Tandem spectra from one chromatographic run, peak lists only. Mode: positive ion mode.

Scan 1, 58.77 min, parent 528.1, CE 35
150.8:2 179.0:7 219.0:20 220.8:47 308.1:5 330.1:2 348.1:100 348.7:2 398.9:5 422.1:16 454.1:5 468.3:4 486.7:2 509.4:6 510.3:5

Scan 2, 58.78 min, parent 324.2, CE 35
212.2:3 268.1:100

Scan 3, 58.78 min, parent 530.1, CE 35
179.0:9 219.1:23 220.0:16 222.8:32 223.9:26 308.2:6 316.7:6 317.3:5 348.1:46 349.2:100 400.9:11 401.8:14 422.2:6 423.2:6 441.0:10 454.9:12 456.9:4 513.2:5

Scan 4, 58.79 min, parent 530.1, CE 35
203.9:3 219.0:42 221.0:16 222.8:25 224.3:9 225.0:34 317.8:5 348.2:100 349.1:11 350.2:62 402.8:21 414.2:4 422.1:6 423.9:5 442.1:5 456.1:8 456.9:6 514.2:8

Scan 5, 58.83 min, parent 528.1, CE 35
202.0:4 219.0:21 220.8:28 308.1:8 330.1:4 348.1:100 398.8:2 422.0:4 453.9:2 510.1:5

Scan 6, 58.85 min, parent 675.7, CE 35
238.0:34 285.3:23 351.2:30 353.3:16 430.3:38 441.1:30 453.9:38 489.2:17 502.0:23 528.5:22 546.2:27 548.0:33 567.5:18 585.6:78 591.1:27 593.3:47 656.9:100 675.7:36

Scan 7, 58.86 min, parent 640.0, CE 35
348.2:7 380.0:2 509.9:6 593.9:3 608.4:2 621.9:100

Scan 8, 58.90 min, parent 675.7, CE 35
195.1:23 333.1:52 402.1:39 463.1:28 495.0:64 496.1:30 545.9:15 569.0:18 569.8:64 586.2:69 587.7:59 612.7:26 615.2:30 620.8:49 631.3:11 639.9:14 655.8:55 657.5:100

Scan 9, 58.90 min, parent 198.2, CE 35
68.8:43 78.9:19 80.9:58 82.9:77 85.8:21 92.9:41 94.9:56 96.9:100 99.8:30 106.9:50 111.0:30 114.0:33 121.0:60 124.9:23 128.0:22 152.0:61 170.0:59 180.0:53

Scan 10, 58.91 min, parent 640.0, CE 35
348.1:8 380.4:3 493.2:4 509.7:3 621.4:23 622.0:100 630.1:5

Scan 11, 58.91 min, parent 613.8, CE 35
191.3:16 281.3:18 319.3:17 335.2:12 371.3:16 428.5:12 432.9:11 447.3:24 451.2:38 549.6:29 567.7:32 571.4:13 574.8:20 576.3:15 578.5:28 594.4:17 595.4:100 596.1:54

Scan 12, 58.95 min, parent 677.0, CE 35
432.0:30 519.5:25 547.2:35 571.1:38 585.5:54 586.8:16 611.7:12 625.1:38 627.1:100 630.7:22 635.9:54 640.3:18 645.4:21 649.8:22 654.2:53 659.1:44 660.3:19 674.8:12

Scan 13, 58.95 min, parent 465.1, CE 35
303.1:100

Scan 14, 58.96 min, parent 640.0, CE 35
341.2:3 348.1:4 380.0:2 413.2:4 444.0:3 477.4:3 510.9:3 548.7:2 621.8:100 623.1:2

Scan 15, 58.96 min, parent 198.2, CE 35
68.9:46 78.9:23 80.9:40 82.9:88 85.9:31 92.9:40 94.9:51 96.8:100 100.0:36 107.0:65 111.0:40 114.0:34 121.0:54 128.1:29 152.0:65 156.0:19 170.0:60 180.0:57

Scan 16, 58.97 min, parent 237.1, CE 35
192.0:100 209.1:36 219.2:26 219.9:31

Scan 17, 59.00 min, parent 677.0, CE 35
209.2:8 240.9:42 334.1:30 339.1:43 344.8:14 369.3:17 434.6:25 548.9:7 571.4:54 586.3:49 626.3:19 633.1:15 635.9:22 640.7:8 658.4:100 659.3:68

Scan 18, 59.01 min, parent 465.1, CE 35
303.1:100

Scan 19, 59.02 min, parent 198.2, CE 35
68.8:51 71.9:25 80.9:52 83.0:92 92.9:33 94.9:45 96.9:100 100.0:28 107.0:56 111.0:40 113.9:36 121.0:44 124.9:22 127.9:21 135.0:21 152.0:69 170.0:61 180.0:67

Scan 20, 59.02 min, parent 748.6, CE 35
283.2:52 439.9:55 465.5:31 499.5:63 561.9:31 587.2:31 604.9:60 646.4:77 648.2:100 655.4:55 656.0:70 674.6:38 685.4:29 687.3:40 701.9:54 710.0:61 712.5:33 727.7:59

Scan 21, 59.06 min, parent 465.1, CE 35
303.0:100

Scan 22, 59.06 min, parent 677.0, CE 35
353.2:10 377.9:9 462.5:26 495.5:12 529.3:19 578.8:12 604.7:20 618.9:15 630.6:8 636.1:92 640.6:61 649.0:21 653.6:29 654.3:21 657.9:100 658.6:37 659.2:22 677.1:25

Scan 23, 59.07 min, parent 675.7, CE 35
239.1:50 415.2:18 429.0:22 431.3:51 465.2:26 483.1:100 541.2:38 566.8:22 576.0:94 584.7:29 602.3:47 623.5:44 631.3:36 650.9:21 655.4:29 657.8:36 658.5:55 665.4:33

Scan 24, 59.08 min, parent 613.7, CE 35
270.1:22 271.2:29 336.0:25 434.1:44 439.4:33 451.0:28 452.1:32 453.0:24 459.1:36 467.3:29 520.1:21 533.9:45 550.1:28 570.8:27 586.4:32 596.4:100 597.8:24 598.8:50

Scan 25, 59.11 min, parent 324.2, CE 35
212.1:4 268.1:100 306.1:2

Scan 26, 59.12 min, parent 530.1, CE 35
202.0:2 219.0:23 222.8:35 275.1:3 308.2:3 310.1:2 325.0:3 348.1:100 358.5:3 400.7:10 413.5:3 422.0:13 439.9:4 454.0:40 455.0:3 456.2:3 512.2:6 521.6:3

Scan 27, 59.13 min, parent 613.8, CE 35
193.2:34 302.0:72 303.1:40 334.0:54 335.0:48 402.3:33 449.0:40 451.1:34 498.5:32 519.7:32 549.3:46 555.3:37 567.3:50 572.2:30 585.2:51 592.8:54 595.4:100 604.2:30

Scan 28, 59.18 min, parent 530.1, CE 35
179.0:5 202.1:5 219.1:28 222.7:43 273.1:3 308.1:2 330.0:3 348.0:100 400.8:3 414.4:2 422.1:10 454.1:21

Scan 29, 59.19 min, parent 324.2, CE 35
212.1:4 268.1:100

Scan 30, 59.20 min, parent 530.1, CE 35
178.9:6 219.1:30 220.1:12 222.8:25 223.9:27 253.2:4 330.8:7 348.0:76 349.1:100 382.9:4 401.6:5 415.1:5 422.6:6 423.2:16 447.3:6 454.6:12 455.5:6 513.0:10

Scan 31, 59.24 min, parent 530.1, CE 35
179.0:6 219.1:25 222.9:36 308.1:4 348.2:100 400.8:4 422.1:12 454.1:10 512.4:2

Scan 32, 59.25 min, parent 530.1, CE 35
179.0:5 180.0:3 219.1:23 220.1:10 222.8:28 223.9:36 308.1:6 309.2:3 331.1:4 348.1:62 349.1:100 360.3:3 401.9:7 423.1:15 455.2:11 456.2:3 456.9:3 512.8:5

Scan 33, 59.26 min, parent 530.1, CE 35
179.0:5 201.9:5 219.1:26 220.3:6 221.1:9 222.9:19 224.2:14 224.9:30 308.1:9 348.1:100 349.2:12 350.1:56 402.6:5 422.1:10 424.2:13 456.2:13 514.4:4 518.2:4

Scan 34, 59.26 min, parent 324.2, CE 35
212.1:2 268.1:100

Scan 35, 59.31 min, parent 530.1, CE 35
179.0:6 202.1:2 219.1:19 220.1:13 222.8:38 223.9:22 307.9:6 309.2:8 325.0:3 348.1:49 349.2:100 401.0:5 401.9:6 413.9:2 422.3:3 423.1:24 455.1:13 470.5:2

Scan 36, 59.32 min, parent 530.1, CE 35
179.0:8 219.0:29 220.0:5 220.9:8 222.9:18 224.2:13 224.9:45 308.1:7 348.1:100 349.0:12 350.1:48 402.6:14 422.2:11 454.0:6 456.2:6 502.5:6 503.5:6 514.3:6

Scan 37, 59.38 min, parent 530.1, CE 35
178.9:6 201.8:4 219.1:22 221.0:12 222.8:23 224.2:8 224.9:43 308.2:4 348.1:100 349.1:7 350.2:42 402.9:12 416.2:5 422.0:17 441.4:5 454.5:4 456.1:20 513.8:4

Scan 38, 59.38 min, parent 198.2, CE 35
66.9:18 68.9:55 78.9:28 80.9:48 82.9:96 85.9:26 93.0:54 94.9:50 96.9:100 100.0:25 106.9:56 110.8:42 114.0:35 120.9:50 127.9:30 152.0:66 170.0:56 180.0:82

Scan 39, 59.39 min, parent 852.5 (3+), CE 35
548.8:25 606.2:24 607.3:39 609.4:27 690.7:15 769.7:15 789.7:20 797.4:43 806.5:100 814.0:53 835.4:23 944.5:88 1096.5:18 1113.4:19 1114.5:20 1122.5:62 1312.6:24 1344.5:41

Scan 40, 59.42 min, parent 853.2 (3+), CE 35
577.5:47 609.5:40 635.4:32 797.4:37 806.4:100 814.3:31 916.3:37 944.5:89 945.5:33 1003.3:21 1122.4:99 1123.5:81 1211.5:28 1212.9:24 1221.0:48 1344.4:43 1345.3:42 1612.8:26

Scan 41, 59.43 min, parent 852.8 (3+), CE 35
312.1:27 635.5:22 797.4:61 806.0:52 806.8:36 808.3:24 814.0:60 837.6:40 944.4:95 1047.5:22 1065.9:34 1114.2:22 1122.3:100 1123.0:32 1327.4:31 1344.3:30 1345.2:27 1920.9:28

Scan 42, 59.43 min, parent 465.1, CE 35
303.0:100

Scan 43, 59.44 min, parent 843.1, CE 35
397.3:68 554.0:88 573.8:66 574.6:93 660.6:64 662.1:100 711.3:80 722.6:52 731.9:99 749.2:48 764.0:87 822.5:58

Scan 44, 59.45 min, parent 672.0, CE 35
369.9:33 412.2:73 415.6:23 478.9:63 486.3:54 499.2:30 522.6:37 541.9:42 543.2:28 550.7:100 557.9:21 611.4:27 616.6:36 630.8:42 639.4:28 645.6:36 653.3:48 654.0:85

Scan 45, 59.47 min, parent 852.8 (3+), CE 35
609.4:44 689.4:33 797.3:73 806.3:100 807.6:30 808.9:37 834.3:73 944.0:33 944.6:63 974.2:43 1003.5:37 1017.2:41 1047.5:73 1158.6:33 1211.6:73 1220.7:34 1344.6:63 1345.5:61

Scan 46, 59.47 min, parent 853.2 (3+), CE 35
609.8:34 690.4:21 736.2:23 797.3:29 806.6:100 814.1:31 829.5:19 830.6:22 834.7:35 900.8:48 944.4:84 1122.7:68 1123.5:23 1220.9:36 1221.7:24 1312.7:22 1344.5:31 1345.6:55

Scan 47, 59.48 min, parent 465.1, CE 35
303.0:100

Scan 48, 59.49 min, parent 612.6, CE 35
402.7:65 407.8:29 429.2:52 450.0:90 451.4:26 471.1:35 483.0:68 494.0:58 521.1:32 527.5:24 537.0:29 540.3:31 547.6:24 569.6:42 573.3:46 577.1:53 595.3:100 596.8:49

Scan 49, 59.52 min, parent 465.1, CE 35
303.1:100

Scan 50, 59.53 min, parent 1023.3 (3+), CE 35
546.9:30 779.0:44 823.4:32 891.4:23 893.8:100 1004.9:51 1197.6:46 1211.8:75

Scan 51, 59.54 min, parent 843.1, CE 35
422.2:25 586.9:18 600.3:21 736.3:31 778.0:100 779.3:28 796.9:70 807.6:67 824.7:76

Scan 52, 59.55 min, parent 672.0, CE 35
283.0:17 380.7:10 479.4:23 494.3:10 509.6:24 510.4:17 542.2:15 543.0:77 555.3:19 581.3:11 583.7:14 596.1:14 607.0:18 609.2:8 614.0:28 626.6:20 653.3:100 654.2:58

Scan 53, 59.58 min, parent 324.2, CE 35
212.0:3 268.1:100 306.1:3

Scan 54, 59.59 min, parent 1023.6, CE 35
311.8:39 350.9:29 401.3:14 609.5:17 664.0:71 667.0:12 737.0:37 771.4:39 791.4:39 843.0:14 878.8:25 891.0:45 942.0:50 986.9:47 997.0:44 1010.5:100 1023.2:60

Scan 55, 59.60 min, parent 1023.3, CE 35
791.3:38 861.9:23 871.1:36 889.9:62 946.8:100 948.3:89 960.7:62 1005.4:73

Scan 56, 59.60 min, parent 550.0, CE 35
210.5:6 219.0:10 242.8:12 283.0:7 306.9:30 313.0:5 339.0:43 346.9:21 371.1:13 412.1:6 420.9:100 423.6:6 438.5:7 444.8:10 475.0:25 477.2:5 531.2:6 532.1:8

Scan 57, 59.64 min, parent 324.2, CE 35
212.0:3 268.1:100 306.1:3

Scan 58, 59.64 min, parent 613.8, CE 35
307.5:55 339.2:18 481.8:29 485.1:21 501.5:19 509.9:65 512.2:19 549.9:73 556.3:19 568.9:62 571.4:29 577.4:44 582.0:26 587.3:54 591.9:32 594.3:36 596.0:100 596.9:30

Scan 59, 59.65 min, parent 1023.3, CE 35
451.7:17 533.1:15 555.1:13 679.0:10 778.4:25 779.2:37 876.0:64 891.0:100 959.3:22

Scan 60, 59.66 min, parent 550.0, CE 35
219.2:6 242.9:15 283.0:15 307.1:16 339.1:62 346.8:17 371.0:26 403.1:5 406.5:4 412.2:4 420.9:100 444.7:18 470.9:4 475.0:16 503.3:7 514.2:4 531.6:7 536.4:6

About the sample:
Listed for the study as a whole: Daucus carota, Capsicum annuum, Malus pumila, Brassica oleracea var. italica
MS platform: LTQ-FT (Thermo Fisher Scientific)
Sample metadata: isolate: KDRI2022_SE62_KP012; tissue: peeled bulb; organism: Allium cepa
Data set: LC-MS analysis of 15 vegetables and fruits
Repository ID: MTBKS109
